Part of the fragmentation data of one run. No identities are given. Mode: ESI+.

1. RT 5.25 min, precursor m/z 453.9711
96.9404|32 117.0589|38
121.0811|50 126.0545|34
132.0810|100 146.9827|46
153.0693|32 155.0831|45
178.0784|35 181.0614|39
203.1164|36 204.0336|44
209.0708|38 212.0223|32
226.0447|33 236.0427|34
239.0691|36 240.0656|76
265.2402|41 297.0115|53
302.0463|41 308.0741|33
313.0477|41 313.2484|36
315.0243|42 332.3816|44
333.0352|44 384.0881|35

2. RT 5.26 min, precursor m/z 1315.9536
109.1168|4 132.0847|4
142.0041|4 257.2303|4
305.8354|4 307.0667|8
321.2245|4 364.8142|5
386.1427|7 387.1453|8
409.2132|6 432.1443|11
433.1469|4 453.7243|4
454.1244|100 454.8249|4
455.1249|36 456.1292|7
476.0977|7 477.1141|7
478.1201|4 488.1250|5
561.0645|4 775.1985|4
901.1921|7 901.2418|5
902.2401|6 907.2209|5

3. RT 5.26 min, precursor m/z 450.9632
102.0056|43 105.0716|47
110.9897|37 118.0604|42
118.0809|41 119.0768|44
120.0833|37 130.0675|51
131.0664|46 132.0785|78
176.0524|49 181.0669|66
211.0763|64 217.1449|37
226.0656|40 239.0679|74
240.0730|49 256.0601|38
271.8382|48 283.0396|62
297.0070|100 325.0599|39
333.0283|56 334.0310|38
351.0448|37 386.1512|39
437.6780|39 449.2373|51

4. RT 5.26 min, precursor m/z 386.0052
105.0673|25 131.0892|28
147.1178|18 148.9461|25
149.0263|15 153.1509|18
169.9763|22 175.0149|100
181.0619|17 183.0879|13
227.0542|19 239.0681|21
331.1283|21 332.1276|12

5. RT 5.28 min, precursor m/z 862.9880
118.0781|16 120.0810|21
130.0639|13 132.0819|90
133.0869|13 161.0828|31
178.0896|12 227.0670|13
229.1652|12 239.0688|44
240.0737|22 251.0592|13
267.0692|14 268.0688|13
294.0345|12 358.1704|12
384.8394|12 386.1375|100
387.1390|66 388.1403|19
390.4195|13 432.1422|41
433.1583|14 442.1377|12
447.1572|12 453.1781|13
476.1056|22 514.7722|12

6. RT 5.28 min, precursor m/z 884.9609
250.1052|23 262.9381|32
300.8136|22 307.0478|27
308.0646|24 326.3505|26
387.1387|23 400.2654|40
405.8916|23 432.1589|33
444.3670|29 453.1917|23
454.1237|100 455.1214|42
456.1268|28 457.1067|23
458.0775|21 476.1044|49
477.1081|24 516.0735|28
520.1328|22 547.0447|22
549.0856|32 565.1122|33
566.1126|21 675.4252|24
679.1235|20 688.0950|34

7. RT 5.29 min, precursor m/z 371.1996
104.0484|9 123.1335|11
209.0427|9 209.1118|11
211.2036|14 218.9501|8
226.0215|9 229.0865|10
231.8334|10 255.0682|6
268.2600|100 269.2657|14
270.2629|8 276.9592|14
282.2910|8 325.1004|9
345.0378|15

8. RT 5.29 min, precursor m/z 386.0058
101.0614|29 134.0919|27
143.0858|39 157.0953|23
175.0113|100 176.0133|19
187.0932|37 193.0281|32
227.0460|24 231.0794|45
242.0471|41 248.9482|29
275.0689|52 278.0899|17
298.0171|23 331.1315|25
332.1251|37 341.2183|22
343.9923|17 355.1783|23

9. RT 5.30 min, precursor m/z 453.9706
103.9304|21 118.0693|19
130.0645|35 137.0602|18
142.0753|19 145.0611|29
154.0378|79 161.0536|23
166.0409|61 171.0914|20
172.1082|19 173.0744|27
175.0798|23 175.1098|17
176.0525|18 177.0535|47
177.8634|21 182.0418|18
189.0897|30 203.0682|64
203.1072|52 212.0456|18
216.0757|44 217.0432|18
217.0855|18 219.0993|38
231.1002|100 259.0975|38

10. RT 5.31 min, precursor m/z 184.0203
98.9850|9 105.0325|100
105.1187|12 106.0349|28
138.0873|28 142.9783|29
158.0418|13 168.0668|13

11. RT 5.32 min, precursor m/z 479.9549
103.0573|41 105.0163|35
117.0587|35 119.9882|35
137.0526|36 149.0599|40
154.0401|74 166.9636|37
175.0708|42 184.0562|39
187.0045|35 188.0079|38
189.8024|41 201.0588|40
203.1016|39 216.0780|39
231.0995|100 231.1234|51
232.1139|41 257.0540|75
257.0795|40 289.0344|56
293.0198|55 307.0539|40
311.0661|41 329.0419|67
371.0972|36 461.1340|39

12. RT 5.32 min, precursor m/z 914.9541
154.0400|16 156.0380|4
166.0406|15 168.0370|3
175.0731|3 177.0522|2
189.0893|4 195.0434|2
203.1022|5 212.0457|2
219.1004|6 231.0992|22
232.1038|2 259.0938|15
260.0961|2 412.1313|6
414.1234|2 458.1336|100
459.1376|32 460.1306|30
461.1358|6

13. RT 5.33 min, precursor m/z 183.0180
98.8777|18 104.8797|17
105.0319|100 105.0959|8
106.0357|22 116.9769|16
118.9375|14 123.0113|12
128.0553|15 129.0256|13
153.0692|22 154.1571|7
167.0665|14

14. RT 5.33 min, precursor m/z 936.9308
219.0980|2 231.1037|3
259.0954|2 275.0562|2
299.0834|5 300.0984|2
458.1343|13 459.1349|4
460.1338|3 461.1352|2
480.1178|100 481.1197|30
482.1136|30 483.1192|5
532.0959|3

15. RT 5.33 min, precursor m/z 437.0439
107.0824|43 110.0666|23
129.0685|27 133.0398|40
155.8495|17 165.0400|31
200.0385|28 224.8576|28
239.1864|35 244.2709|25
250.1792|22 292.1110|22
303.1115|100 304.1120|33
309.2866|29 316.9394|22
353.2881|37 378.7664|14
386.0797|22 420.9713|27
426.2680|37 429.2772|31
432.9137|16 435.5349|18

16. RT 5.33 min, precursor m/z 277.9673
105.8768|35 109.9894|41
125.0172|49 137.0527|58
149.0890|41 154.0459|47
156.0379|53 161.0546|85
183.0792|19 190.0574|38
201.0952|42 202.1949|15
203.0667|100 204.0614|56
204.2491|40 205.0150|33
216.1043|40 217.0914|21
221.1039|19 233.1035|28
261.1130|29 272.0081|43
276.1929|32

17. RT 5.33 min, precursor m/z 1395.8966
299.0921|2 458.1323|7
459.1382|3 460.1359|5
461.1371|3 480.1159|100
481.1190|26 482.1134|30
483.1173|7 484.1234|3
500.1209|2 953.2111|2
954.2018|3 955.2154|2

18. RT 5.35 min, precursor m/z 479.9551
109.9875|41 131.0731|44
142.0704|53 149.0553|45
153.0670|53 166.0430|100
175.0769|53 177.0518|63
180.0704|58 185.1049|45
188.0737|47 189.0850|44
190.0496|47 203.0679|46
205.0163|54 212.0482|45
217.0801|45 221.9657|45
257.0481|56 269.9804|53
276.0617|41 293.0623|50
297.0408|43 305.0350|44
311.0222|51 325.0523|51
401.0883|55 415.1162|45

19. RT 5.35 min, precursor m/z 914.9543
119.0820|3 154.0401|23
155.0415|4 156.0384|5
166.0402|17 167.0417|3
168.0374|3 177.0538|2
189.0901|3 194.0379|3
203.0711|4 203.1044|6
212.0459|5 219.0980|17
220.0989|2 231.0986|29
232.1025|5 259.0932|18
260.0976|7 370.0798|4
412.1292|6 437.1973|4
456.6566|3 458.1329|100
459.1382|30 460.1321|30
461.1355|5 502.0938|3

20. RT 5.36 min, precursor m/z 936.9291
212.0511|11 226.9550|7
231.0119|7 259.0912|10
291.2583|9 299.0819|7
307.0545|8 310.8923|8
353.3973|7 437.1971|25
452.1057|8 458.1338|9
459.1296|11 461.1220|9
479.2038|7 480.0102|8
480.0494|7 480.1142|100
481.1205|43 482.1081|44
482.9180|8 483.1219|18
484.1266|7 486.0949|7
497.0695|9 502.0920|8
519.1369|7 542.0958|7

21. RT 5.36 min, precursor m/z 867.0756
119.0870|4 131.9313|2
135.0786|3 149.0893|3
221.8745|2 230.0962|2
240.7534|2 241.0747|2
256.2446|2 293.1363|3
326.3419|2 332.0184|2
405.0722|2 419.5073|3
438.1915|4 449.2573|2
453.1657|100 454.1684|29
454.7444|3 455.1655|14
456.1476|3 458.1442|2

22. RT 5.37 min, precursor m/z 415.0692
97.0636|2 105.0670|4
106.0779|2 107.0846|18
108.0968|2 108.8779|3
115.0479|4 117.0700|5
118.9294|2 119.0850|100
120.0885|14 123.0779|2
133.0653|3 135.0793|12
156.0898|2 189.1071|2
221.1046|3 235.1324|2
327.0041|2

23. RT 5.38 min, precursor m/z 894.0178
132.0778|24 219.0672|17
219.9961|15 253.0941|19
281.0741|28 377.1732|26
383.2624|23 388.0505|18
400.1446|18 423.8892|20
437.1932|100 438.1913|45
455.1966|14 489.8987|15
502.0837|20 509.4782|21
534.0862|20 565.1073|14
571.2083|20 587.7711|17
689.9579|15 690.9830|15
702.7582|14 714.0513|25
725.1190|16 730.1442|14
781.9683|22 793.4083|19

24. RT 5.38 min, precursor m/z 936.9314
135.0054|47 247.1231|31
279.1953|49 289.1429|53
308.1789|40 349.1303|34
402.0659|39 404.6962|37
437.1895|100 438.1944|28
439.2283|28 454.8952|32
479.0605|29 481.1408|26
493.1110|48 536.6974|39
614.1018|29 629.1174|32
660.7667|31 678.7013|28
725.0762|34 750.0969|43
757.0741|52 773.0278|31
822.2406|32 870.1927|33
881.9925|28 899.3130|27

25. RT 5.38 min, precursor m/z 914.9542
203.1107|44 233.1102|42
259.0883|41 290.3592|32
291.2383|35 297.0377|34
337.1046|27 420.7847|49
426.0761|27 437.1936|50
438.1859|100 453.1691|27
458.1375|88 459.1501|31
459.8028|25 478.1157|32
498.0824|27 499.1357|31
502.0881|27 502.8734|42
515.7283|27 565.1026|35
717.7364|30 721.0676|31
756.1324|34 766.0764|49
830.1354|32 913.3098|25

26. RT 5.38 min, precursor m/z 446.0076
105.0680|21 117.0560|27
117.0708|23 118.0662|12
118.0885|12 121.0899|13
132.0800|71 133.0862|12
146.0575|12 152.0622|11
161.0844|15 164.9616|12
166.0755|11 167.0801|12
181.0617|11 195.0797|54
196.0798|27 208.0475|12
223.0758|32 240.0531|15
240.0780|66 251.0806|12
252.0891|20 253.0835|100
253.1954|11 254.0908|33
277.1505|12 281.0741|13

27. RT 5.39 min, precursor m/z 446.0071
105.0695|24 115.0512|17
117.0660|25 118.0700|15
120.0814|43 130.0685|22
132.0801|78 133.0843|19
138.1459|10 147.0396|10
152.0613|28 153.0624|12
165.0685|12 166.0779|23
167.0856|11 177.0714|10
183.0771|21 195.0788|100
196.0812|17 197.0902|14
223.0753|46 224.0822|28
239.0729|15 240.0772|38
241.0800|16 253.0854|72
254.0852|15 266.0506|10

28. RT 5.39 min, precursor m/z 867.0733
174.8293|8 193.0470|12
250.8827|9 278.2154|8
359.6892|8 378.0168|12
384.0347|8 438.1740|10
452.8815|16 453.1666|100
454.1733|35 455.1664|12
456.1615|18 490.1018|10
490.1355|13 538.1098|8
576.2527|8 593.0867|12
601.2675|9 611.0033|10
623.0821|9 632.0719|10
661.7807|8 716.6871|11
754.2736|9 767.1628|10
767.7087|14 773.2333|8

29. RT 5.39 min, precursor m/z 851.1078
228.1956|8 267.7846|8
270.8091|6 299.2478|8
303.1183|6 312.2808|7
365.6704|10 391.9579|8
415.0644|8 432.0545|7
437.0017|6 437.0915|9
437.1919|100 438.1930|49
439.1939|7 456.1616|11
465.1965|6 476.1120|6
488.9569|8 528.8102|6
543.2654|11 555.1078|7
556.7690|6 567.7891|7
686.0901|6 737.0506|9
791.5322|6 807.0569|6

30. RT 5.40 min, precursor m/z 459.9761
118.0627|46 125.0132|41
129.0681|34 139.0278|31
143.0926|35 146.1780|38
149.0969|38 151.0352|31
155.0436|30 158.0716|30
161.0578|34 166.0416|100
167.0380|42 173.1013|38
175.0816|31 177.0522|52
190.1022|37 195.0432|47
203.1068|88 217.0894|38
219.1010|84 231.0991|60
292.1360|32 293.9690|38
311.0931|31 395.1086|34
403.6643|40 458.1385|44

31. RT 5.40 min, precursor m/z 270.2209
99.9816|19 128.0580|16
131.0483|24 137.0229|26
142.0778|22 153.0147|36
156.1732|36 158.1897|100
159.1949|16 197.0590|41
201.2346|17 202.1250|18
213.0701|20 242.0497|8
253.0405|17 255.3157|22
256.9051|14 257.1380|10

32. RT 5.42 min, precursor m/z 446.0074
105.0686|24 117.0659|17
130.0614|16 132.0804|26
133.0842|15 147.0432|17
148.0538|20 152.0668|14
152.1945|15 161.0818|16
163.1493|14 171.1124|17
173.0994|16 179.0854|16
184.0454|15 185.1000|14
195.0851|16 195.1378|15
209.0855|14 213.0527|14
223.0704|23 225.0855|33
227.0876|15 238.0594|22
240.0855|17 250.9427|14
253.0844|100 372.0197|17

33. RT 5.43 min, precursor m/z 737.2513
156.9504|82 158.9590|84
187.0058|100 213.0992|66
244.8758|62 327.9446|66
380.3844|60 437.2124|72
438.1862|100 464.2356|66
505.3185|64 510.0407|66
510.8366|82 521.7309|64
533.4202|76 549.8497|54
551.4003|62 566.1259|72
573.0848|76 599.8874|54
601.1018|88 643.8152|60
679.4803|64 689.1227|70
698.5016|72 712.1124|60
722.9993|62 726.0851|76

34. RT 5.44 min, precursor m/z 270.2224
107.0889|26 128.9853|17
135.0982|19 136.0809|18
141.0735|18 142.0777|23
148.0439|20 152.0593|19
152.8703|16 153.0155|26
155.0560|25 156.1707|47
156.9776|17 158.1905|100
159.1897|16 169.0409|18
170.0697|26 173.0782|19
175.0503|19 179.9825|16
182.0632|25 193.2433|22
196.0367|25 197.0579|34
198.0594|17 215.0675|16
232.1692|19 241.0627|18

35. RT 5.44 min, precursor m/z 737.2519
197.9698|70 209.0881|67
213.1076|70 246.0698|76
287.1361|61 310.8401|78
331.2106|69 354.8585|81
408.7745|69 411.0674|61
427.3754|61 429.2744|89
437.1826|61 464.2136|65
476.1159|96 490.0133|61
490.1102|65 494.4290|63
505.1254|63 521.7166|69
555.0088|100 565.1263|70
566.1298|63 574.7625|69
575.7124|67 651.1223|78
656.0682|65 662.4664|74

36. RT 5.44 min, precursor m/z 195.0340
121.0277|100 122.0225|24
123.0271|31 149.0635|30
156.9551|18 167.0622|24

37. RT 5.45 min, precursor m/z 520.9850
170.0230|37 203.2185|5
255.0325|47 261.1170|30
278.1521|43 324.8231|22
342.2364|43 356.4349|33
363.9594|34 371.1712|14
391.1698|56 399.1261|29
399.1738|30 419.2429|32
420.1889|12 437.1577|15
437.1902|100 453.1734|23
463.1978|30 467.2933|32
476.3027|27 519.3566|28

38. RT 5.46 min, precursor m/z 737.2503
107.9660|37 182.8858|37
250.0193|88 280.8972|35
315.2311|37 344.8849|42
358.9115|49 378.9532|40
382.8688|35 390.2490|37
399.1378|43 437.1932|50
449.1654|42 469.9860|39
472.8338|45 498.4464|40
499.8828|43 545.3588|42
580.4975|45 581.9802|35
598.6536|38 669.5440|42
697.2856|37 703.6700|36
715.0352|41 727.6399|36
734.7332|39 737.2402|100

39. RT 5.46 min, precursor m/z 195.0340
95.0389|49 109.0419|43
121.0257|100 122.0299|50
123.0778|32 139.0360|26
149.0575|41

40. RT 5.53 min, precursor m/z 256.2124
135.0797|96 142.9971|57
145.9925|100 148.1358|62
162.8796|89 171.0131|66
193.0080|43

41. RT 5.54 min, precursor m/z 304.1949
133.9854|33 198.0565|33
212.2315|100 222.1830|30

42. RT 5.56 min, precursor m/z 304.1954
101.0590|39 155.0831|22
174.9949|23 180.2148|25
184.1990|21 186.0269|14
204.8873|19 206.1342|20
212.1672|10 212.2341|100
213.2325|58 302.1638|15

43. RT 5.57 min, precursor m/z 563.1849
165.1303|57 203.0624|70
205.0184|52 241.9348|75
250.1861|100 283.1065|59
293.1229|59 330.7795|48
335.1522|71 337.1126|60
342.8771|71 343.1352|25
349.8706|59 373.0370|68
384.1395|44 469.9429|60
540.3275|19 561.3597|87

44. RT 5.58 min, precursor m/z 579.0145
103.0556|38 105.0677|36
117.0680|33 118.0761|37
119.0747|37 120.0812|27
130.0658|35 132.0458|34
132.0821|82 144.9676|30
160.0724|38 161.0863|65
162.0831|30 166.0840|48
181.0645|30 202.0258|28
239.0734|100 240.0657|34
285.1632|31 289.9220|40
346.0690|28 386.1452|52
387.1451|28 419.8422|30
436.9663|25 465.0717|26
476.4244|31 540.1289|28

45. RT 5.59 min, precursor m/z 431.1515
133.0701|51 177.1633|16
182.0660|66 199.9012|100
266.1259|59 345.9691|61
383.1729|51 384.1398|92
391.1620|56 429.2579|26

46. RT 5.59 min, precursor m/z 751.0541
135.0011|11 214.8925|11
301.8769|19 303.1161|9
321.8420|9 329.2359|14
334.1221|10 336.8745|10
337.1033|100 338.1041|11
368.2552|10 370.2516|10
376.0687|8 376.9415|11
377.0381|10 400.8298|10
410.0633|10 430.2564|9
437.1037|13 437.1907|73
437.2576|11 438.1908|32
439.2090|16 453.1523|10
540.8646|11 589.8238|11
612.8942|10 618.6777|10

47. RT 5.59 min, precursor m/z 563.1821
105.0330|35 158.9689|27
205.1012|29 225.0016|31
229.0862|32 250.1737|28
255.0770|34 257.9907|24
288.9163|29 294.2453|33
309.1021|29 331.1129|23
331.2179|31 337.1024|100
338.1104|51 347.2660|45
350.8208|34 353.1846|33
360.8605|38 387.8506|39
420.1155|34 436.9580|34
448.8241|24 476.7460|30
477.9505|24 499.2826|35
545.7544|39 547.3737|27

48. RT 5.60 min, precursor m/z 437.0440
105.0003|79 107.0826|69
108.1398|67 132.1761|52
133.0651|98 134.0637|64
135.0288|98 135.0796|74
152.0838|71 154.9988|76
155.0484|74 161.1393|43
162.9178|47 181.0709|93
190.0169|62 198.9792|86
212.0657|52 225.8621|36
249.0573|59 267.0682|100
291.3571|33 300.9058|57
301.0715|69 303.1255|74
321.9632|53 326.8529|53
337.0935|62 370.3394|67

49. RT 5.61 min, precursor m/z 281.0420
103.0556|31 105.0697|27
127.0665|29 133.0633|100
154.9641|36 155.0632|31
162.0657|33 193.0468|35
201.0340|24 212.1440|8
219.1762|22

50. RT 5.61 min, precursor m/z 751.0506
133.0700|18 135.0056|23
203.0511|16 245.0717|21
287.1192|18 303.1021|17
337.1029|52 338.1847|18
383.3987|20 418.8190|16
420.4580|22 437.1901|100
438.1949|16 439.1945|20
440.2298|26 453.1776|18
499.8116|15 520.7939|15
574.0991|24 589.0503|16
628.1840|16 635.1221|18
638.1603|24 665.8771|16
677.4468|18 697.0966|20
710.3436|19 711.3572|15

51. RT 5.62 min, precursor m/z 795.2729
115.9269|49 120.0736|63
135.0820|94 158.9562|65
261.1458|76 357.2356|100
366.9384|47 379.2440|49
382.0865|63 386.2567|92
411.8626|61 429.4350|59
438.1943|59 439.2073|57
470.7544|53 492.6822|59
531.7709|74 547.0894|67
567.1624|74 567.7408|71
581.7307|90 586.3820|53
599.1310|73 672.1216|59
683.8962|59 697.9324|67
724.9045|61 790.9881|57

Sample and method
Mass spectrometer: maXis
This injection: run type: standard; material: natural product library compound MLS001141072; method: Bruker maXis qTOF, positive ESI, C18 reversed phase LC-MS/MS
Dataset: NIH Natural Products Library
